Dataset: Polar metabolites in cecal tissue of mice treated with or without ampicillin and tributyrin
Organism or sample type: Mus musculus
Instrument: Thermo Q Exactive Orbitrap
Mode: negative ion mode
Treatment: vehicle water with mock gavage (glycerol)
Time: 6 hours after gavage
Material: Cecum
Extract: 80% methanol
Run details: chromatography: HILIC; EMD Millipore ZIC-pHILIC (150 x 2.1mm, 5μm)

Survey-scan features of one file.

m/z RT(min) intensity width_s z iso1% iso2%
341.196 2.03 9.5e4 9 - - -
559.334 2.04 2.9e5 7 - - -
443.247 2.04 2.4e5 12 - - -
447.065 2.04 2.2e5 9 - - -
694.499 2.04 1.9e5 11 - - -
585.329 2.04 1.3e5 9 - - -
557.337 2.04 8.5e4 7 - - -
313.079 2.06 2.7e5 16 - - -
365.073 2.06 1.4e5 7 - - -
351.221 2.06 9.4e4 18 - - -
166.040 2.06 8.0e4 7 - - -
605.355 2.07 2.5e5 7 - - -
647.491 2.07 2.1e5 12 - - -
545.319 2.07 2.1e5 7 - - -
601.345 2.07 2.0e5 5 - - -
609.474 2.07 1.8e5 9 - - -
623.490 2.07 1.8e5 12 - - -
611.490 2.07 1.8e5 9 - - -
613.506 2.07 1.7e5 7 - - -
575.469 2.07 1.7e5 14 - - -
681.532 2.07 1.6e5 12 - - -
729.444 2.07 1.6e5 7 - - -
496.973 2.07 1.5e5 12 - - -
621.474 2.07 1.3e5 9 - - -
505.335 2.07 1.1e5 20 - - -
847.445 2.07 1.1e5 9 - - -
463.012 2.07 7.0e4 7 - - -
95.952 2.09 2.8e5 11 - - -
237.117 2.09 1.8e5 12 - - -
323.190 2.09 1.3e5 18 - - -
60.977 2.09 1.2e5 32 - - -
778.513 2.10 2.9e5 7 - - -
689.537 2.10 2.8e5 12 1 46 -
667.480 2.10 2.8e5 11 - - -
649.506 2.10 2.7e5 12 - - -
711.504 2.10 2.2e5 12 - - -
659.490 2.10 2.1e5 11 1 42 -
802.660 2.10 1.7e5 9 - - -
549.452 2.10 1.7e5 14 - - -
469.284 2.10 1.5e5 16 - - -
